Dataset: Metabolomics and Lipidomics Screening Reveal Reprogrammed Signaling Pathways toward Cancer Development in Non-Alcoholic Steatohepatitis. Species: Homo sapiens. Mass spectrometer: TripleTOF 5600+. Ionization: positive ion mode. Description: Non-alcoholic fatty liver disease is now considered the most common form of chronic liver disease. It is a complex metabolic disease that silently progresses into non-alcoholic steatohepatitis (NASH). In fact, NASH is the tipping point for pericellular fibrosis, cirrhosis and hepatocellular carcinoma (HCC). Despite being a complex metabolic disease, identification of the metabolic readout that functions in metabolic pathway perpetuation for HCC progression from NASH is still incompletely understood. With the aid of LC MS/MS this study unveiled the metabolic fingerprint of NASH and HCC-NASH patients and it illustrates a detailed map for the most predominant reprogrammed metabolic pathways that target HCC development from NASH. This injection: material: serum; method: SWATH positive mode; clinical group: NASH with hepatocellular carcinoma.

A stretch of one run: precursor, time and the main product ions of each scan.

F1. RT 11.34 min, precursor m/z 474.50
(221.0850, 8) (319.2437, 6) (321.2565, 6) (337.2545, 12) (339.2696, 13) (340.2751, 11) (341.0191, 16) (342.0225, 6) (343.0181, 5) (369.1223, 8) (412.2897, 22) (413.2953, 8) (414.3026, 36) (415.3059, 48) (416.3058, 15) (429.0887, 16) (430.3004, 15) (431.0865, 5) (431.3013, 8) (432.3156, 8) (445.1215, 21) (446.1299, 11) (448.3062, 7) (449.3072, 5) (450.3338, 6) (454.2957, 84) (455.3020, 28) (456.2933, 10) (462.2728, 12) (464.2852, 49) (465.2910, 15) (466.3222, 15) (467.3283, 5) (470.2709, 100) (471.2720, 31) (472.2628, 16)

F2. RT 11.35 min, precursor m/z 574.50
(158.9119, 16) (215.1283, 7) (353.2468, 7) (407.2841, 21) (414.3015, 47) (415.3058, 12) (432.3092, 13) (449.3398, 15) (454.2912, 37) (455.2951, 13) (468.2394, 10) (470.2676, 100) (471.2704, 34) (472.2673, 9) (473.2586, 7) (549.2891, 7) (551.2243, 13) (552.2213, 11) (553.2507, 10) (554.2579, 18) (555.2583, 12) (556.2618, 10) (558.3471, 9) (559.2586, 11) (560.2552, 12) (561.2666, 8) (562.2053, 10) (563.2018, 9) (563.2712, 8) (565.2636, 21) (569.2411, 8) (569.2932, 10) (570.2762, 7) (571.2766, 9) (572.3115, 12)

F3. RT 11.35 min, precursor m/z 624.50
(174.8871, 41) (176.8854, 11) (215.1307, 11) (221.0872, 10) (355.0726, 22) (355.2643, 38) (356.0683, 12) (356.2656, 10) (373.2758, 33) (414.3039, 38) (415.3051, 13) (431.2857, 11) (432.3063, 24) (448.3068, 22) (450.3191, 11) (585.3287, 16) (601.3063, 22) (602.3073, 13) (602.3668, 23) (603.3698, 12) (605.3226, 31) (606.1921, 100) (606.3461, 12) (607.1974, 36) (607.3146, 34) (608.1945, 33) (608.3262, 21) (609.3162, 23) (610.1895, 39) (610.3270, 10) (611.1884, 31) (612.1949, 37) (613.1880, 12) (620.3307, 10) (621.2678, 30) (622.2819, 13)

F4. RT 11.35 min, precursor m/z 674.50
(341.0189, 13) (355.0704, 13) (429.0912, 19) (430.0878, 12) (486.2640, 15) (488.2838, 21) (576.2133, 13) (628.1605, 12) (643.3473, 15) (644.1477, 22) (650.1556, 14) (651.1830, 12) (651.2989, 25) (652.2894, 12) (653.2942, 21) (654.3436, 17) (657.2502, 13) (657.3430, 37) (658.2602, 16) (661.2325, 16) (662.2097, 12) (662.2952, 44) (663.3002, 37) (664.3095, 100) (665.3072, 63) (666.3116, 20) (667.3022, 28) (667.3445, 12) (668.2524, 11) (668.3335, 18) (669.2997, 27) (669.3514, 16) (670.3107, 17) (671.3642, 12) (672.2130, 11) (672.3629, 18)

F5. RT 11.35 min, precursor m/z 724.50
(521.1854, 20) (560.2133, 23) (563.3289, 23) (666.1393, 25) (700.3450, 19) (701.3764, 40) (702.0969, 57) (703.1119, 28) (703.2845, 20) (703.4030, 19) (704.0995, 28) (705.3990, 20) (706.4230, 54) (707.3136, 100) (707.4291, 24) (708.4147, 35) (709.3182, 62) (710.3640, 21) (711.3024, 72) (712.2338, 31) (713.3564, 56) (715.3278, 34) (718.0862, 34) (718.2199, 22) (719.0949, 30) (720.0743, 36) (720.3208, 24) (721.2950, 26) (721.3525, 31) (722.3500, 20)

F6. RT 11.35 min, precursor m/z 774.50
(414.3041, 13) (644.1405, 21) (718.0930, 22) (720.0690, 15) (751.3489, 100) (752.3575, 26) (753.2876, 12) (753.3671, 21) (753.4138, 23) (755.2808, 15) (756.3243, 13) (757.3599, 31) (758.2181, 27) (759.2325, 39) (760.2277, 24) (761.0862, 17) (761.2791, 26) (761.4164, 13) (762.0709, 15) (763.3248, 14) (764.2777, 14) (764.4095, 18) (765.3495, 18) (766.4083, 14) (767.3387, 21) (769.3044, 17) (769.3888, 14) (771.3762, 23)

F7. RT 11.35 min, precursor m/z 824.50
(414.2984, 86) (454.2878, 42) (470.2675, 100) (471.2693, 45) (644.1240, 38) (791.4620, 44) (792.0173, 46) (801.3824, 51) (803.3851, 48) (804.3809, 39) (805.3210, 63) (805.4231, 56) (806.4219, 50) (806.5001, 55) (807.3688, 55) (809.3334, 39) (809.4194, 48) (811.3746, 58) (813.3383, 48) (813.4053, 51) (814.3511, 42) (815.3132, 74) (817.4196, 64) (818.2491, 62) (818.4804, 41) (820.4589, 36) (822.4008, 52) (822.4590, 35)

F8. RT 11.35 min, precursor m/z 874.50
(339.2710, 6) (414.3016, 100) (415.3101, 24) (432.3105, 44) (433.3087, 10) (450.3231, 18) (470.2695, 7) (606.1893, 11) (780.0326, 7) (848.4422, 6) (851.9679, 21) (852.5034, 12) (853.3893, 6) (853.9470, 11) (855.4489, 12) (858.3572, 8) (858.4955, 6) (859.4513, 11) (860.3555, 6) (860.7421, 7) (861.0082, 6) (861.4588, 18) (862.4626, 8) (863.4228, 7) (864.5568, 9) (865.4402, 6) (869.4169, 13) (870.4189, 10) (871.4773, 6) (872.3901, 7) (872.4925, 6)

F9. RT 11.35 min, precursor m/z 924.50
(414.3007, 53) (415.3055, 44) (432.3082, 32) (433.3112, 20) (464.2824, 19) (465.2797, 17) (472.2994, 17) (606.1865, 23) (644.1541, 16) (666.1331, 14) (900.6362, 100) (901.6493, 58) (901.7209, 14) (902.6689, 30) (902.8077, 15) (903.4198, 21) (904.6166, 19) (905.0107, 18) (905.2935, 15) (905.4709, 28) (906.4741, 19) (908.5218, 19) (908.9103, 17) (909.4200, 19) (911.2117, 15) (911.4103, 15) (912.4702, 15) (912.9601, 17) (913.4041, 48) (914.4836, 18) (915.4769, 21) (919.4475, 15) (920.4521, 33) (921.5269, 18) (922.6094, 17) (924.4927, 35)

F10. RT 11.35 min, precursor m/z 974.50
(414.3012, 50) (415.3066, 16) (432.3135, 20) (433.3143, 7) (434.3120, 6) (450.3280, 11) (881.6236, 11) (899.6377, 100) (900.6429, 54) (901.6348, 23) (902.6478, 5) (915.6360, 5) (952.1601, 7) (952.5082, 6) (955.4912, 5) (957.5368, 6) (958.3415, 4) (958.5312, 10) (959.4858, 5) (961.5316, 7) (962.4661, 4) (962.5873, 10) (963.5328, 7) (964.1049, 6) (964.4725, 4) (964.5864, 7) (965.0904, 6) (965.4627, 5) (965.5333, 6) (965.8978, 5) (966.9540, 4) (969.9073, 4) (970.2743, 5) (970.5031, 5) (971.4238, 6) (972.8098, 4)

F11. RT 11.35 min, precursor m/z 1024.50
(414.3013, 42) (464.2767, 57) (470.2711, 46) (471.2684, 31) (590.2094, 29) (937.5737, 48) (949.6161, 100) (950.6263, 44) (951.6310, 28) (987.5463, 35) (995.5704, 51) (1001.5933, 25) (1001.8804, 32) (1002.5760, 73) (1003.4662, 76) (1003.5732, 30) (1004.4762, 40) (1005.5317, 38) (1006.0814, 40) (1006.7845, 41) (1007.4810, 38) (1008.5707, 29) (1011.4752, 61) (1012.4749, 32) (1014.4662, 29) (1014.5511, 44) (1014.7585, 26) (1014.9824, 26) (1015.8926, 26) (1017.4280, 32) (1017.5167, 29) (1022.1815, 29)

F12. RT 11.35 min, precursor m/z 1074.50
(414.2976, 26) (415.3089, 7) (432.3156, 14) (450.3204, 9) (454.2938, 8) (470.2686, 31) (471.2722, 14) (488.2837, 7) (538.2560, 9) (881.6230, 8) (882.6454, 8) (899.6423, 100) (900.6475, 57) (901.6459, 20) (921.6206, 9) (979.5935, 80) (980.5999, 53) (981.6058, 17) (982.6148, 7) (987.6315, 7) (1001.5739, 9) (1017.5488, 14) (1018.5737, 11) (1019.5565, 8) (1050.5276, 9) (1055.5499, 9) (1057.5591, 10) (1059.5421, 46) (1060.5610, 29) (1061.0613, 7) (1061.5662, 19) (1062.5659, 20) (1063.5876, 8) (1065.5500, 13) (1067.5502, 6) (1069.8446, 7)

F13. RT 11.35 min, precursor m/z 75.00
(51.0244, 4) (53.0029, 12) (53.0385, 7) (55.0560, 7) (58.0721, 6) (59.0505, 100) (60.0517, 7) (60.0819, 8) (61.0353, 16) (65.0400, 4) (66.0422, 4) (67.0606, 5) (69.0443, 23) (70.0642, 8) (72.0427, 4) (72.0813, 7) (73.0618, 7)

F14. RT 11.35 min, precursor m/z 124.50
(55.0543, 13) (56.0514, 7) (58.0652, 49) (59.0493, 43) (59.0740, 12) (60.0461, 19) (61.0337, 9) (65.0380, 27) (67.0544, 12) (70.0657, 27) (71.9475, 10) (72.0822, 25) (73.0649, 28) (77.0393, 14) (81.0725, 14) (84.0444, 7) (85.0635, 7) (89.0583, 11) (92.0479, 9) (93.0599, 25) (100.1132, 7) (102.0963, 8) (103.0550, 8) (105.0724, 9) (107.0766, 7) (108.0787, 11) (109.0086, 17) (109.0811, 17) (114.0941, 10) (116.0733, 10) (118.0868, 100) (119.0888, 9) (121.0284, 20) (121.0926, 8) (122.0565, 14) (122.0940, 22)

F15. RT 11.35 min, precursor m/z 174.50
(59.0507, 55) (67.0537, 26) (70.0668, 28) (73.0655, 53) (77.0403, 36) (79.0536, 34) (81.0706, 32) (84.9608, 49) (91.0543, 41) (93.0721, 40) (105.0723, 56) (115.0542, 37) (117.0723, 34) (119.0854, 27) (130.0679, 100) (131.0634, 30) (133.0648, 41) (134.1012, 44) (135.0459, 73) (135.1101, 59) (139.1115, 29) (145.0666, 26) (149.0228, 90) (149.1250, 25) (152.0630, 27) (152.1474, 27) (155.0990, 34) (157.0938, 27) (158.1020, 55) (160.0968, 34) (161.0952, 42) (162.1089, 56) (163.0434, 58) (163.1167, 43) (164.1170, 30) (170.0936, 28)

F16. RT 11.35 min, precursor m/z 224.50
(55.0551, 18) (69.0702, 16) (77.0405, 13) (91.0572, 12) (93.0703, 14) (115.0629, 11) (129.0686, 23) (133.1004, 15) (141.0037, 14) (145.1004, 21) (149.0235, 63) (159.0643, 28) (163.1512, 18) (165.0559, 13) (169.0991, 14) (171.1046, 16) (173.0810, 15) (177.0523, 19) (177.1264, 17) (181.1209, 17) (181.1576, 11) (193.1581, 12) (195.1355, 12) (199.1737, 16) (203.0628, 22) (205.1587, 100) (206.1619, 20) (207.1744, 18) (209.1563, 12) (212.1744, 13) (214.0883, 22) (216.1958, 16) (217.1040, 28) (219.1763, 23) (220.1808, 35) (222.1103, 12)

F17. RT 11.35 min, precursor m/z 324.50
(81.0696, 49) (85.0275, 56) (125.0947, 37) (131.0820, 38) (133.0939, 46) (152.0619, 36) (170.0934, 39) (181.0882, 46) (199.1671, 37) (201.0456, 35) (209.1084, 38) (211.0936, 48) (213.1017, 60) (224.1054, 48) (228.0997, 53) (229.1378, 60) (237.1109, 48) (253.1380, 38) (255.1232, 54) (267.1716, 42) (273.1184, 45) (277.1581, 40) (285.1227, 64) (286.1313, 41) (287.1295, 41) (287.1729, 46) (299.1347, 100) (301.1343, 45) (303.1960, 41) (305.2525, 42) (309.1202, 49) (310.2060, 46) (312.2177, 53) (313.1520, 37) (321.2613, 55) (322.1932, 45)

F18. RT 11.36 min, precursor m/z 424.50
(76.0402, 7) (121.1022, 4) (133.1020, 5) (135.1184, 5) (145.1019, 5) (147.1172, 7) (149.1335, 5) (158.0826, 8) (159.1185, 5) (161.1334, 8) (171.1189, 3) (173.1330, 3) (175.1492, 7) (177.1289, 4) (187.1478, 4) (189.1643, 4) (199.1501, 4) (201.1649, 7) (211.1510, 4) (213.1642, 5) (215.1813, 9) (225.1660, 5) (227.1809, 4) (229.1937, 4) (238.1456, 5) (239.1802, 4) (252.1603, 5) (321.2603, 26) (322.2609, 8) (339.2707, 41) (340.2742, 12) (405.2253, 6) (412.2859, 3) (414.3010, 100) (415.3067, 58) (416.3091, 12)

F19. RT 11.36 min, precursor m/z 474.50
(147.0670, 9) (221.0881, 9) (337.2525, 14) (339.2702, 10) (340.2742, 12) (341.0192, 20) (342.0243, 8) (412.2855, 28) (413.3001, 12) (414.3049, 33) (415.3095, 68) (416.3103, 21) (429.0941, 19) (430.0997, 7) (430.2989, 27) (431.3015, 6) (432.3170, 10) (433.3184, 10) (445.1224, 31) (446.1239, 15) (447.1202, 8) (448.3097, 13) (450.3302, 8) (454.2950, 100) (455.3026, 31) (456.3023, 7) (459.1693, 6) (462.2696, 16) (464.2901, 71) (465.2898, 17) (466.3126, 20) (467.3153, 7) (469.1960, 7) (470.2713, 96) (471.2750, 36) (472.2773, 17)

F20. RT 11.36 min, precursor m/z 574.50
(133.0847, 6) (158.9104, 15) (215.1252, 10) (353.2535, 8) (395.2195, 6) (407.2789, 10) (414.2971, 27) (415.3024, 14) (432.3046, 11) (449.3367, 13) (454.2927, 25) (455.2967, 11) (470.2671, 100) (471.2711, 40) (472.2661, 12) (537.2620, 9) (547.3008, 8) (552.2473, 7) (553.2465, 9) (554.2521, 17) (555.2610, 24) (556.2543, 9) (557.2655, 8) (558.3343, 7) (559.2646, 11) (560.2466, 20) (561.2595, 13) (565.2673, 10) (566.2697, 8) (567.2595, 17) (568.2427, 10) (569.2966, 12) (572.3065, 13)

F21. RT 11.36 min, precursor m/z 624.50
(174.8870, 34) (196.8701, 12) (215.1290, 12) (303.1753, 14) (355.0706, 35) (355.2618, 29) (356.0724, 14) (356.2681, 12) (357.1797, 15) (373.2749, 38) (391.2872, 12) (414.3025, 41) (415.3047, 11) (432.3094, 16) (448.3105, 23) (450.3269, 14) (585.3409, 16) (601.3027, 35) (602.3575, 29) (603.3619, 19) (605.3221, 40) (606.1926, 100) (606.3451, 16) (607.1929, 39) (607.3130, 33) (608.1902, 35) (608.3465, 27) (609.3033, 26) (610.1893, 59) (611.1865, 45) (612.1861, 41) (613.1920, 18) (616.3536, 11) (617.2628, 14) (619.2767, 12) (621.2721, 30)

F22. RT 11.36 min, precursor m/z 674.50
(177.1090, 12) (341.0234, 13) (429.0903, 21) (464.2918, 21) (486.2740, 17) (488.2744, 22) (644.1462, 16) (645.1400, 20) (651.3058, 25) (652.3531, 23) (653.3204, 33) (654.3268, 12) (655.3405, 14) (657.2482, 12) (657.3231, 22) (658.3345, 18) (659.2408, 13) (660.3628, 12) (661.2482, 14) (661.3658, 14) (662.3050, 29) (662.3866, 13) (663.3023, 35) (664.3066, 100) (665.3101, 75) (666.2901, 23) (666.3947, 12) (667.2565, 13) (667.3376, 45) (668.2505, 13) (668.3752, 12) (669.3210, 17) (670.1497, 13) (671.3028, 20)

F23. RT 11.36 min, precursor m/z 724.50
(215.1301, 45) (526.2350, 35) (628.1855, 44) (633.2421, 35) (644.1482, 86) (700.0510, 33) (701.2742, 59) (701.3823, 48) (702.1025, 63) (703.1108, 52) (703.2691, 47) (704.1373, 47) (705.0976, 49) (707.3049, 64) (708.3046, 77) (708.3915, 45) (709.2524, 38) (709.3276, 71) (711.3152, 54) (711.3828, 54) (713.3776, 55) (714.3353, 100) (718.0794, 56) (719.2817, 36) (720.0993, 40) (720.3806, 49) (721.1937, 44) (721.3237, 57) (722.2332, 38)

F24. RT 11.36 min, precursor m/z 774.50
(454.2668, 21) (644.1516, 28) (650.1806, 22) (750.4127, 21) (751.3525, 100) (751.4564, 20) (752.3442, 49) (752.4513, 25) (753.3583, 46) (754.4406, 25) (755.3754, 23) (755.9359, 20) (757.3895, 31) (758.2123, 24) (758.2705, 28) (759.2461, 33) (759.3619, 31) (760.0596, 34) (760.2348, 20) (760.4632, 22) (761.0544, 23) (761.2689, 23) (761.3583, 39) (761.4080, 45) (762.0729, 33) (763.3265, 20) (765.3463, 33) (765.4084, 19) (766.0796, 17) (766.3032, 24) (767.4253, 19) (770.3754, 20) (770.4199, 20) (771.3754, 28)

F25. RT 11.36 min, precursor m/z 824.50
(414.2984, 100) (415.3063, 29) (449.3331, 27) (454.3004, 33) (455.2895, 34) (470.2634, 92) (568.2328, 37) (606.1865, 43) (760.0801, 38) (794.8923, 28) (801.3929, 49) (803.2758, 56) (804.4648, 48) (806.4687, 36) (807.3268, 28) (809.3409, 30) (810.4554, 42) (811.4203, 27) (812.5137, 28) (813.3807, 65) (815.4052, 35) (816.3071, 37) (817.3070, 34) (817.4077, 60) (818.4500, 31) (820.3669, 34) (821.4421, 37) (821.9915, 37) (824.5030, 30)

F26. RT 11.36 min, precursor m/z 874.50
(414.3008, 100) (415.3068, 21) (432.3122, 45) (433.3131, 9) (450.3245, 26) (470.2622, 14) (471.2634, 8) (488.2683, 12) (576.2215, 10) (606.1877, 11) (607.2065, 9) (628.1661, 9) (644.1448, 9) (849.3101, 11) (853.2218, 11) (855.2664, 12) (855.3815, 11) (857.2442, 11) (857.4421, 11) (861.4500, 14) (862.4459, 13) (863.3593, 18) (864.9638, 9) (865.3825, 9) (866.8146, 9) (867.3922, 11) (867.4799, 12) (868.4864, 13) (869.5252, 8) (869.6844, 10) (871.3872, 27) (872.3566, 9)

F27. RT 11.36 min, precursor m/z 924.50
(414.3037, 69) (415.3089, 66) (432.3124, 23) (450.3282, 18) (451.3237, 24) (464.2871, 23) (472.3024, 24) (590.2068, 17) (899.6249, 17) (900.6398, 100) (901.6540, 55) (902.4512, 15) (903.6205, 24) (905.2735, 17) (905.3870, 18) (905.4886, 17) (906.2737, 26) (906.5379, 22) (907.2336, 19) (908.3303, 19) (908.4761, 17) (909.9391, 22) (910.2686, 17) (912.3992, 17) (913.5541, 16) (914.2609, 20) (915.3977, 20) (915.6019, 24) (917.4118, 17) (917.4830, 19) (918.3184, 19) (918.4451, 26) (921.5336, 27) (921.6113, 17) (922.0076, 16) (922.6211, 17)

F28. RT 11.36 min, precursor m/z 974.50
(414.3010, 48) (415.2988, 25) (432.3050, 24) (450.3178, 13) (451.3255, 6) (470.2624, 6) (881.6058, 11) (899.6284, 100) (900.6364, 56) (901.6354, 16) (915.6531, 7) (951.5886, 8) (951.9779, 6) (953.5372, 7) (953.8699, 11) (959.4252, 9) (960.4619, 7) (961.4507, 10) (963.3699, 6) (964.9971, 8) (965.5487, 6) (966.3719, 6) (967.6191, 9) (968.5601, 9) (968.7760, 7) (969.2309, 12) (969.3683, 7) (969.8550, 6) (969.9884, 6) (970.5471, 9) (970.8533, 8) (971.1279, 6) (971.4039, 6) (971.5927, 6) (974.4902, 9)

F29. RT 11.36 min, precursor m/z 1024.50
(464.2851, 67) (470.2725, 43) (937.6038, 40) (949.6282, 91) (950.6197, 100) (951.6451, 32) (996.5938, 39) (1001.4816, 29) (1003.5149, 27) (1004.8855, 50) (1005.0243, 27) (1005.4476, 38) (1006.5166, 54) (1010.5166, 33) (1011.8390, 29) (1013.5288, 36) (1014.2502, 29) (1015.4027, 63) (1015.5062, 31) (1015.5796, 31) (1017.1893, 29) (1017.9551, 29) (1018.4273, 27) (1018.5815, 31) (1019.8350, 50) (1021.5036, 84) (1021.6130, 36) (1022.5416, 54)

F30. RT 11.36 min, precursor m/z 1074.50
(414.3009, 28) (432.3124, 16) (450.3256, 11) (454.2918, 9) (470.2686, 43) (472.2793, 11) (899.6331, 100) (900.6347, 60) (901.6451, 18) (903.6025, 12) (921.6111, 8) (979.5909, 92) (980.6000, 51) (981.5952, 16) (982.5743, 9) (999.5242, 9) (1001.5905, 9) (1017.5479, 18) (1018.5361, 12) (1019.5554, 11) (1045.5596, 10) (1055.3998, 18) (1059.5547, 73) (1060.5679, 28) (1061.3622, 10) (1061.5649, 26) (1063.5563, 17) (1064.5283, 11) (1065.5391, 10) (1067.5444, 16) (1067.9977, 10) (1068.5397, 21) (1069.4705, 10) (1070.5710, 9) (1071.4388, 12) (1072.5153, 10)

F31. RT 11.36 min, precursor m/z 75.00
(51.0238, 12) (52.0300, 11) (53.0019, 20) (53.0357, 12) (55.0513, 11) (56.0501, 5) (57.0324, 3) (59.0498, 100) (59.8745, 7) (60.0521, 14) (60.0814, 7) (63.9980, 5) (69.0438, 36) (70.0679, 4) (72.0820, 23)

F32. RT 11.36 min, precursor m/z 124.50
(55.0546, 30) (58.0655, 100) (59.0497, 79) (59.0737, 25) (60.0491, 14) (65.0388, 48) (67.0524, 31) (69.0699, 9) (70.0648, 21) (71.0513, 11) (72.0798, 45) (73.0658, 38) (77.0390, 31) (79.0559, 32) (80.0525, 13) (81.0712, 10) (82.0613, 12) (84.0452, 9) (84.9604, 9) (89.0617, 13) (91.0535, 31) (92.0489, 10) (93.0564, 25) (95.0863, 12) (100.0770, 11) (105.0709, 12) (106.0655, 12) (107.0758, 13) (108.0788, 14) (109.0120, 22) (115.0468, 11) (116.0637, 13) (118.0869, 84) (119.0867, 12) (121.0311, 23) (121.0836, 17)

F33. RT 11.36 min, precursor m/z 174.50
(59.0485, 20) (67.0540, 20) (69.0701, 27) (73.0648, 29) (77.0364, 19) (81.0695, 29) (84.9581, 21) (91.0543, 29) (93.0696, 37) (95.0852, 28) (105.0692, 44) (107.0810, 26) (119.0469, 21) (120.0811, 30) (121.0957, 19) (124.0781, 19) (129.0682, 22) (130.0664, 63) (132.0820, 40) (133.0659, 21) (133.1017, 25) (135.0423, 43) (135.0888, 19) (139.1132, 23) (145.0706, 25) (147.1130, 42) (149.0228, 100) (151.1109, 27) (156.0849, 22) (157.1011, 22) (158.1539, 19) (159.0720, 33) (162.1126, 42) (163.0383, 53) (170.0957, 28) (171.1479, 31)

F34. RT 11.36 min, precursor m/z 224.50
(55.0552, 14) (69.0704, 15) (73.0648, 14) (77.0399, 12) (79.0550, 12) (81.0711, 14) (93.0710, 16) (95.0862, 15) (111.1146, 17) (119.0845, 17) (121.0641, 11) (121.1013, 17) (129.0690, 22) (131.0836, 14) (133.1025, 21) (135.1158, 14) (141.0018, 11) (145.1022, 19) (149.0228, 85) (149.1298, 15) (156.0887, 11) (159.0670, 22) (163.1474, 26) (165.0559, 19) (177.0535, 16) (177.1297, 14) (181.1576, 11) (205.1592, 100) (206.1575, 17) (207.1069, 14) (207.1635, 14) (209.1589, 12) (216.1964, 15) (217.1112, 14) (219.1756, 33) (220.1791, 38)

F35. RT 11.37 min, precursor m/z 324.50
(98.9866, 46) (121.1015, 39) (133.1029, 39) (180.1019, 45) (181.0896, 50) (191.1158, 40) (201.0424, 42) (205.1265, 61) (225.1001, 65) (227.1220, 38) (229.1468, 61) (239.1208, 46) (240.2037, 43) (241.1340, 82) (243.2097, 48) (255.1611, 46) (273.1634, 71) (284.1367, 74) (285.1263, 97) (287.1367, 52) (293.2154, 40) (299.1390, 66) (301.1508, 100) (302.1523, 80) (303.2015, 64) (308.2262, 36) (309.2013, 38) (311.2303, 36) (312.2153, 73) (313.1622, 67) (315.1345, 53) (316.1183, 41) (317.1171, 82) (320.1730, 56) (321.1378, 49) (321.2581, 49)

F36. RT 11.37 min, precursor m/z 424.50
(76.0395, 6) (121.1009, 4) (133.1025, 5) (135.1176, 5) (145.1021, 4) (147.1173, 7) (149.1325, 6) (158.0816, 10) (159.1175, 5) (161.1336, 8) (173.1334, 4) (175.1494, 7) (177.1277, 5) (185.1302, 5) (187.1510, 4) (189.1646, 4) (199.1481, 4) (201.1653, 8) (211.1467, 4) (213.1650, 5) (215.1807, 8) (225.1645, 4) (227.1793, 5) (229.1968, 3) (238.1455, 5) (239.1811, 3) (252.1601, 5) (321.2600, 29) (322.2624, 9) (339.2700, 42) (340.2747, 14) (405.2261, 5) (412.2793, 5) (414.2999, 100) (415.3051, 57) (416.3092, 13)

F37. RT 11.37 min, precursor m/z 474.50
(147.0646, 9) (221.0851, 8) (295.1032, 7) (321.2567, 7) (337.2517, 15) (339.2670, 16) (341.0164, 24) (342.0162, 9) (412.2838, 27) (413.2875, 8) (414.3002, 46) (415.3028, 68) (416.3066, 21) (429.0852, 23) (430.0910, 9) (430.2931, 30) (431.0813, 8) (431.3004, 7) (432.3094, 13) (433.3088, 8) (445.1177, 23) (446.1196, 10) (447.1175, 8) (448.3079, 12) (454.2917, 100) (455.2964, 33) (459.1725, 9) (462.1389, 7) (462.2672, 11) (464.2852, 53) (465.2811, 16) (466.3085, 17) (467.3093, 6) (470.2646, 98) (471.2708, 39) (472.2683, 16)

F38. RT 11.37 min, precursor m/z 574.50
(158.9125, 20) (283.1711, 9) (407.2794, 12) (414.2988, 46) (415.3051, 15) (432.3104, 9) (449.3392, 10) (454.2928, 39) (455.3022, 10) (470.2724, 100) (471.2705, 41) (472.2730, 11) (478.2374, 10) (537.2471, 11) (551.2410, 20) (552.2202, 10) (553.2394, 11) (554.2588, 26) (555.2674, 28) (556.2744, 10) (557.2650, 10) (558.3305, 18) (559.2841, 11) (560.2473, 42) (561.2592, 11) (562.2521, 10) (563.2894, 16) (565.2647, 22) (566.2675, 12) (567.1931, 9) (568.2374, 12) (568.3137, 9) (569.2247, 9) (569.3046, 12) (570.3125, 11) (571.2550, 12)

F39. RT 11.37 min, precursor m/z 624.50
(174.8869, 48) (196.8677, 14) (212.8432, 13) (215.1291, 17) (303.1767, 15) (355.0719, 36) (355.2645, 42) (356.0701, 12) (373.2722, 37) (374.2765, 12) (391.2859, 14) (414.2992, 34) (432.3173, 13) (448.3088, 17) (470.2730, 14) (478.2368, 12) (585.3457, 16) (601.3081, 22) (602.3079, 16) (602.3693, 30) (605.3276, 48) (606.1949, 100) (606.3449, 25) (607.1978, 33) (607.3111, 37) (608.1931, 27) (608.3310, 16) (609.2916, 41) (610.1891, 55) (611.1866, 33) (611.3482, 13) (612.1960, 40) (613.2125, 15) (616.3505, 18) (621.2700, 30) (622.2794, 14)

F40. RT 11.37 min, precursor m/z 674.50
(341.0198, 9) (429.0887, 16) (459.2742, 8) (486.2540, 13) (488.2721, 10) (628.1676, 8) (634.1821, 9) (643.2985, 15) (644.1373, 16) (650.1547, 12) (651.2892, 12) (651.3706, 13) (653.2507, 12) (653.3158, 11) (654.3190, 13) (655.3108, 11) (657.2413, 13) (657.3376, 15) (658.2451, 9) (659.3066, 19) (661.2317, 10) (661.2947, 10) (662.2922, 60) (663.2916, 37) (664.3059, 100) (665.3135, 49) (666.3141, 28) (667.3297, 77) (668.3281, 25) (669.2562, 11) (669.3343, 39) (670.1562, 10) (671.3041, 17)
